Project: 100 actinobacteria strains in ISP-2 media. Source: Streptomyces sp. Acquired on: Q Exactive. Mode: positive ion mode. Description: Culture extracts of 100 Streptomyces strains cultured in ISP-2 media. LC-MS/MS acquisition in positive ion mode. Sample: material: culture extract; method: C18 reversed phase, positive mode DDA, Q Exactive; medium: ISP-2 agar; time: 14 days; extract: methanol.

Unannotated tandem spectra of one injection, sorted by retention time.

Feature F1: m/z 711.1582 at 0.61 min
m/z	intensidad
287.074	11
329.084	3
461.126	100
462.130	9
479.137	7
505.116	77
506.119	9
523.127	10
625.159	8
667.169	15
711.159	52

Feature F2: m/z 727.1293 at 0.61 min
m/z	intensidad
158.996	10
200.023	3
245.006	4
254.033	4
273.028	12
291.039	35
314.054	14
321.050	5
333.049	94
334.053	7
345.049	25
363.059	7
369.049	5
381.070	9
387.059	24
407.058	5
435.081	12
477.100	62
478.104	4
495.107	11
521.090	100
522.093	12
539.094	36
540.097	5
683.141	5
727.132	27

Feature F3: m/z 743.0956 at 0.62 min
m/z	intensidad
246.990	74
258.990	19
270.990	100
277.000	67
289.000	73
289.972	15
301.972	15
307.010	15
312.016	22
313.000	19
319.011	65
331.010	15
332.989	14
337.022	79
349.022	15
360.038	22
361.022	32
375.001	29
378.048	16
379.032	36
393.012	14
405.010	17
423.022	21
451.054	37
469.063	38
525.053	19
537.053	20
555.063	88

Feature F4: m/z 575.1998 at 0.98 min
m/z	intensidad
132.102	62
198.112	7
225.124	10
242.071	4
243.134	45
244.118	13
253.064	3
261.144	100
262.148	8
270.067	3
287.068	4
297.053	5
315.064	65
316.067	6
317.116	17
333.074	49
334.077	5
338.080	16
354.148	3
356.090	35
357.092	3
408.085	4
410.138	12
428.147	3
444.107	10
446.158	18
539.179	3
575.200	7

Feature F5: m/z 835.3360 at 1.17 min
m/z	intensidad
132.102	24
225.123	4
243.134	29
244.117	3
261.144	100
262.147	4
315.064	34
317.116	12
333.074	32
338.080	3
356.090	29
397.165	4
410.138	14
426.094	3
428.147	7
444.106	28
446.158	66
447.159	5
530.204	3
539.180	10
557.190	15
575.201	62
576.202	11

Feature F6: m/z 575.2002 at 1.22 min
m/z	intensidad
132.102	66
198.113	6
225.123	8
242.071	5
243.134	41
244.118	14
261.144	100
262.148	8
269.058	4
283.126	5
287.068	4
297.053	5
315.063	55
316.067	6
317.116	13
333.074	44
334.077	4
338.079	9
356.090	35
358.142	3
408.085	5
410.139	7
444.106	5
446.158	17
512.167	3
539.179	4
557.190	4
575.202	4

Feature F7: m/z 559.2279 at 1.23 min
m/z	intensidad
261.145	5
299.091	50
300.075	4
317.102	100
318.105	8
337.045	6
340.118	48
341.121	5
428.133	10
430.187	13

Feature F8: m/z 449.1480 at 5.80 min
m/z	intensidad
101.060	4
111.080	5
113.060	7
123.080	8
133.065	3
169.086	5
260.992	6
314.350	3
337.024	62
338.027	4
393.086	100
394.090	9
409.162	22
434.111	3
449.149	10

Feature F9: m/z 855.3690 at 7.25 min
m/z	intensidad
399.051	56
400.053	4
401.067	3
411.321	3
427.046	16
445.056	100
446.059	10
594.553	4
855.370	40

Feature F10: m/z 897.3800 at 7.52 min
m/z	intensidad
399.051	54
400.054	4
427.046	19
445.056	100
446.059	11
897.381	37

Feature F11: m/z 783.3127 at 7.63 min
m/z	intensidad
399.051	68
400.054	7
401.067	4
427.046	14
445.056	100
446.059	11
783.313	23

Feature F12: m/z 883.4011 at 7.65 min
m/z	intensidad
399.051	52
400.054	4
427.046	16
445.057	100
446.060	10
883.402	41

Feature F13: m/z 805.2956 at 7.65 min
m/z	intensidad
109.101	2
111.080	3
113.059	2
115.076	2
117.006	2
123.041	2
123.080	4
129.141	1
177.063	2
240.096	1
334.721	1
345.251	7
361.246	10
363.260	2
364.011	2
379.256	2
405.038	2
422.040	2
423.048	1
439.046	1
440.708	1
467.038	32
468.040	3
519.422	1
577.515	2
712.572	1
737.351	2
805.295	100

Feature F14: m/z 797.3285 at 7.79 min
m/z	intensidad
413.067	76
414.069	9
415.082	3
441.061	14
459.072	100
460.075	12
797.329	24

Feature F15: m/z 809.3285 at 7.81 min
m/z	intensidad
399.051	69
400.054	7
401.067	4
427.046	13
445.056	100
446.059	12
809.328	21

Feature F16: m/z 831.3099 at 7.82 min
m/z	intensidad
113.059	1
123.042	2
123.080	3
177.063	1
197.079	1
298.973	1
364.011	1
369.251	1
371.267	9
380.031	3
387.261	15
388.266	2
389.277	2
393.014	1
405.039	3
405.271	2
406.043	1
422.042	2
423.049	2
439.044	2
441.060	1
450.036	2
467.038	32
468.043	4
569.767	1
741.295	2
831.310	100

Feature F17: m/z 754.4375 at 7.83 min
m/z	intensidad
100.076	25
109.101	5
123.042	3
123.080	4
123.117	3
126.091	66
127.095	3
129.102	100
145.097	33
155.081	16
156.102	7
221.190	4
331.274	8
332.124	19
349.285	36
350.135	3
350.288	4
358.139	5
367.295	7
376.150	12
379.295	14
406.161	5

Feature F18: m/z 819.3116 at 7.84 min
m/z	intensidad
109.101	1
113.059	2
123.042	4
123.080	3
137.057	1
181.084	1
290.361	1
350.311	1
359.267	7
364.012	2
373.282	1
375.262	14
376.264	2
377.278	2
392.798	1
393.273	2
405.037	2
406.044	2
423.047	1
439.043	2
450.033	1
454.053	2
467.038	34
467.070	2
468.042	3
655.420	1
813.813	1
819.311	100

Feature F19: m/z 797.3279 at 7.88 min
m/z	intensidad
384.065	3
399.051	65
400.054	6
401.068	3
413.067	3
427.046	14
430.069	4
445.056	100
446.060	13
652.255	3
797.329	27

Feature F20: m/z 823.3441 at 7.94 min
m/z	intensidad
413.067	71
414.070	7
415.083	4
441.062	13
459.072	100
460.075	10
823.344	21

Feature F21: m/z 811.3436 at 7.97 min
m/z	intensidad
399.051	6
413.067	65
414.070	7
441.061	13
445.057	6
459.072	100
460.075	9
811.344	26

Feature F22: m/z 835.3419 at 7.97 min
m/z	intensidad
123.041	3
399.051	67
400.054	6
401.066	4
427.046	14
445.056	100
446.060	10
835.343	24

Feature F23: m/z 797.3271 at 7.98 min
m/z	intensidad
123.041	6
123.080	6
129.102	4
137.057	4
145.097	5
384.063	7
399.051	87
400.054	11
401.068	3
402.059	8
427.046	19
428.052	8
430.069	6
445.056	100
446.060	14
448.064	6
797.328	38

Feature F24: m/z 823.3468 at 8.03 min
m/z	intensidad
145.097	3
399.051	66
400.054	6
401.066	4
413.067	9
427.046	13
430.069	6
445.056	100
446.060	9
459.072	17
823.344	25

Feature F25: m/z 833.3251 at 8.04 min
m/z	intensidad
324.988	1
364.012	2
371.267	2
373.282	7
380.030	2
389.277	13
390.281	1
391.293	2
405.037	3
407.288	2
423.048	2
439.043	2
450.036	1
467.039	34
468.042	4
743.310	1
833.327	100

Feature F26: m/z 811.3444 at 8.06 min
m/z	intensidad
399.051	65
400.054	6
401.067	3
427.046	14
445.056	100
446.059	10
811.344	22

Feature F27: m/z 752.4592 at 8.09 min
m/z	intensidad
126.091	69
129.102	100
155.081	14
249.221	4
358.140	7
359.306	12
376.150	12
377.316	42
378.320	5
395.327	7
596.533	8

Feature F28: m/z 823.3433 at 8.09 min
m/z	intensidad
145.097	4
399.051	91
400.054	8
401.067	4
427.046	17
445.056	100
446.059	12
823.344	32

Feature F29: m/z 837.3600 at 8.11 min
m/z	intensidad
127.086	3
145.097	4
399.051	66
400.054	6
401.067	4
413.066	41
414.070	5
427.046	13
441.061	6
445.056	100
446.059	11
459.072	59
460.075	6
692.287	4
837.360	37

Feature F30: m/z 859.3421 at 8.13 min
m/z	intensidad
113.060	1
123.042	1
123.080	1
134.058	1
137.057	1
324.988	1
364.012	2
380.032	2
397.283	2
399.051	1
399.298	5
404.031	1
405.038	3
415.293	14
416.297	1
417.309	1
422.041	1
423.048	1
432.025	1
433.304	1
439.044	2
450.037	1
467.038	28
468.041	3
481.054	1
769.322	1
841.327	1
859.342	100

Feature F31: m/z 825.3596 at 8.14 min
m/z	intensidad
367.295	3
413.066	72
414.069	7
415.082	4
441.061	14
459.072	100
460.075	11
825.359	25

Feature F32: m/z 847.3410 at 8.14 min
m/z	intensidad
283.019	1
364.012	2
371.267	2
373.282	7
380.030	2
389.277	13
390.281	1
391.293	1
407.288	1
419.054	3
437.064	2
453.059	2
481.054	33
482.057	3
743.307	1
847.342	100

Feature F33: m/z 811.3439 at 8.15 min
m/z	intensidad
399.051	68
400.054	7
427.046	13
445.056	100
446.059	10
811.345	23

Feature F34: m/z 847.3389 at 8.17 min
m/z	intensidad
123.042	2
123.080	2
283.018	4
364.013	2
371.268	1
373.282	5
380.031	3
389.278	12
390.281	1
391.294	2
407.288	2
419.055	3
437.065	1
453.060	2
481.054	39
482.057	4
565.521	1
743.308	1
847.342	100

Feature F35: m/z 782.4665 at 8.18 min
m/z	intensidad
100.076	25
123.041	4
126.091	38
129.102	100
137.057	4
145.097	18
155.081	15
156.102	7
229.155	7
269.092	3
332.124	16
350.134	6
358.139	3
359.305	13
376.150	6
377.316	37
378.319	4
395.327	7
406.160	4
407.326	8

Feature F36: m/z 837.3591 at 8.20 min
m/z	intensidad
399.051	67
400.054	6
401.066	4
427.046	14
445.056	100
446.059	10
837.360	23

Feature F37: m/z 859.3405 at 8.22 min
m/z	intensidad
113.060	2
123.041	5
137.057	3
137.096	2
181.084	2
197.078	2
205.096	2
237.110	2
253.104	2
295.152	2
364.012	2
397.283	2
399.297	8
405.037	2
415.293	14
416.296	2
417.309	2
439.044	2
445.040	2
446.042	4
447.037	3
467.038	29
468.042	5
491.045	4
492.047	4
493.049	2
647.765	2
859.342	100

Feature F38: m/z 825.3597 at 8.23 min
m/z	intensidad
399.051	64
400.054	5
413.066	8
427.046	13
445.056	100
446.059	10
459.072	12
825.359	27

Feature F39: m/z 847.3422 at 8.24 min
m/z	intensidad
123.041	5
123.080	2
137.057	2
157.871	1
193.914	1
211.094	2
237.110	1
255.121	1
283.019	9
324.988	1
362.118	1
364.012	2
380.030	1
385.280	1
387.298	5
403.292	8
421.302	2
423.049	1
442.016	1
450.035	1
462.905	1
467.039	25
468.041	2
481.055	4
565.518	2
713.798	1
757.320	1
847.342	100

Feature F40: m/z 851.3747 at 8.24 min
m/z	intensidad
413.067	74
414.069	8
415.082	3
441.061	13
459.072	100
460.075	12
851.375	25

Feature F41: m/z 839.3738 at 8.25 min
m/z	intensidad
145.097	4
399.051	14
400.054	12
413.067	7
427.082	71
428.085	8
429.098	3
445.056	16
446.059	16
447.061	5
455.077	13
459.072	12
473.088	100
474.091	14
579.534	4
694.300	3
839.374	28

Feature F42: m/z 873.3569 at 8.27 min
m/z	intensidad
364.012	2
380.030	2
397.282	2
399.298	6
415.293	15
416.296	1
417.309	1
419.053	3
433.304	2
437.063	2
453.059	2
464.051	2
481.054	32
482.056	3
769.319	1
873.357	100

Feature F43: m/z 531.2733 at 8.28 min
m/z	intensidad
119.085	100
120.089	6
123.042	9
123.080	4
133.065	15
137.057	7
211.094	4
263.128	4

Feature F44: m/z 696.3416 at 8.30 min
m/z	intensidad
469.118	3
525.180	30
526.183	4
581.243	100
582.246	17
637.305	30
638.308	6

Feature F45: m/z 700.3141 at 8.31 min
m/z	intensidad
659.287	100
660.290	21
700.313	19

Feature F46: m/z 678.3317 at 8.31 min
m/z	intensidad
393.086	5
469.117	4
525.180	36
526.183	5
537.487	12
581.243	100
582.246	18
637.305	19
638.309	4

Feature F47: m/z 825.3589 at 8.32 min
m/z	intensidad
123.042	4
123.080	4
127.086	3
145.097	5
399.051	83
400.054	9
401.066	6
413.067	16
427.046	23
428.051	4
445.056	100
446.059	11
459.072	27
460.074	4
565.519	12
825.360	40

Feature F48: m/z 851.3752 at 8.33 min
m/z	intensidad
399.051	63
400.054	6
401.067	3
413.067	11
427.046	13
445.056	100
446.059	10
459.072	15
851.376	27

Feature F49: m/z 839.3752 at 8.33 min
m/z	intensidad
399.051	66
400.054	8
401.068	4
413.067	28
427.046	14
441.061	5
445.056	100
446.059	13
459.072	39
460.075	4
839.375	34

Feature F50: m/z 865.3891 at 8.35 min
m/z	intensidad
123.041	3
413.066	5
427.082	78
429.097	4
455.077	12
459.072	5
469.040	3
473.088	100
474.092	12
865.389	32

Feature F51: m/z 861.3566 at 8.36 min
m/z	intensidad
364.012	1
380.030	2
399.298	2
401.313	5
405.038	2
406.044	1
417.308	12
418.312	1
419.324	1
423.047	1
435.319	1
439.043	2
450.035	1
467.038	31
468.041	3
861.358	100
